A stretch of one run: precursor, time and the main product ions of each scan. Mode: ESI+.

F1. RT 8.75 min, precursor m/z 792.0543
99.0855 : 21 | 103.0443 : 29 | 117.0956 : 100 | 157.1116 : 32 | 157.1256 : 38 |
175.1369 : 70 | 233.1784 : 37 | 291.2201 : 20 | 313.1993 : 18 | 389.2527 : 21 |
447.2926 : 22 | 505.3342 : 20 | 637.3815 : 28 | 695.4167 : 19

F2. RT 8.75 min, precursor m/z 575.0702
117.0965 : 68 | 175.1379 : 47 | 313.2035 : 33 | 331.2182 : 37 | 349.1877 : 31 |
371.2438 : 27 | 389.2484 : 100 | 407.2283 : 30 | 418.2507 : 28 | 447.2943 : 81 |
465.2717 : 33 | 505.3383 : 49 | 523.3078 : 44 | 563.3717 : 39

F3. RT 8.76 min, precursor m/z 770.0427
87.0499 : 25 | 99.0852 : 26 | 115.0807 : 29 | 117.0960 : 100 | 157.1092 : 29 |
157.1265 : 49 | 175.1366 : 81 | 186.1291 : 30 | 233.1778 : 51 | 389.2527 : 28 |
447.2935 : 30 | 535.3075 : 29 | 651.3931 : 26 | 767.4785 : 25

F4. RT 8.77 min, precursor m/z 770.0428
87.0485 : 26 | 99.0850 : 36 | 103.0447 : 32 | 115.0808 : 32 | 117.0957 : 100 |
157.1267 : 39 | 175.1376 : 77 | 233.1785 : 29 | 389.2504 : 33 | 419.2302 : 26 |
447.2964 : 40 | 505.3368 : 25 | 651.3956 : 29 | 767.4750 : 33

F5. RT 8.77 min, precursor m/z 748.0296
99.0863 : 33 | 115.0796 : 23 | 117.0957 : 100 | 133.0912 : 24 | 157.1273 : 42 |
161.0855 : 22 | 175.1375 : 80 | 186.1284 : 20 | 233.1802 : 50 | 447.2960 : 21 |
505.3392 : 25 | 723.4487 : 21 | 744.8511 : 20 | 745.1772 : 23

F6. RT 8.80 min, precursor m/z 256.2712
70.0715 : 10 | 81.0761 : 3 | 83.0909 : 6 | 84.0862 : 33 | 85.0913 : 2 |
95.0924 : 3 | 97.1061 : 2 | 98.1035 : 3 | 107.0932 : 3 | 238.2564 : 18 |
239.2551 : 5 | 256.2672 : 100

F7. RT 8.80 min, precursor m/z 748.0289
99.0862 : 24 | 103.0442 : 24 | 115.0789 : 22 | 117.0958 : 100 | 157.1263 : 53 |
175.1365 : 82 | 233.1791 : 44 | 389.2511 : 26 | 447.2983 : 28 | 491.2832 : 25 |
505.3331 : 24 | 665.4131 : 23 | 744.8465 : 31 | 745.1832 : 24

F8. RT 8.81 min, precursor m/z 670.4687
115.0798 : 28 | 117.0957 : 85 | 157.1075 : 28 | 157.1254 : 25 | 175.1373 : 66 |
186.1257 : 25 | 233.1811 : 31 | 331.2094 : 39 | 389.2521 : 85 | 447.2961 : 100 |
448.3006 : 27 | 505.3338 : 63 | 563.3758 : 62 | 621.4195 : 54

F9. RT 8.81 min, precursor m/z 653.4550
87.0499 : 32 | 108.0904 : 28 | 117.0952 : 100 | 133.0907 : 45 | 157.1280 : 34 |
175.1373 : 57 | 177.1183 : 36 | 186.1274 : 26 | 233.1788 : 37 | 389.2512 : 30 |
447.2973 : 54 | 505.3291 : 46 | 583.3383 : 25 | 641.3741 : 35

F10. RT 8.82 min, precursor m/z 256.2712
69.0764 : 6 | 70.0720 : 14 | 81.0767 : 4 | 84.0876 : 17 | 238.2569 : 19 |
239.2598 : 5 | 256.2676 : 100

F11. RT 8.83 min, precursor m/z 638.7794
87.0498 : 34 | 99.0859 : 43 | 117.0958 : 100 | 133.0910 : 53 | 157.1266 : 38 |
175.1377 : 85 | 177.1162 : 31 | 233.1785 : 35 | 389.2524 : 53 | 447.2951 : 68 |
505.3351 : 35 | 539.3055 : 27 | 563.3768 : 30 | 597.3416 : 30

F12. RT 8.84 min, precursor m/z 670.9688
99.0856 : 5 | 117.0954 : 16 | 157.1081 : 6 | 175.1367 : 13 | 233.1784 : 6 |
313.2020 : 6 | 331.2144 : 5 | 389.2517 : 14 | 447.2940 : 16 | 505.3368 : 12 |
563.3809 : 9 | 621.4198 : 5 | 669.4380 : 10 | 670.9595 : 100

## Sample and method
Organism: Mus musculus
MS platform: impact
Run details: treatment: Trypanosoma cruzi infection (CL+Luc); latitude and longitude as deposited: 32.84 N, 117.26 W; extract: 50% methanol; method: LC-MS C18 positive ESI, maXis Impact; infection phase: post; time: day 10 post-infection; health: Chagas disease (infected); material: feces
Tags: Chagas, fecal, Trypanosoma cruzi
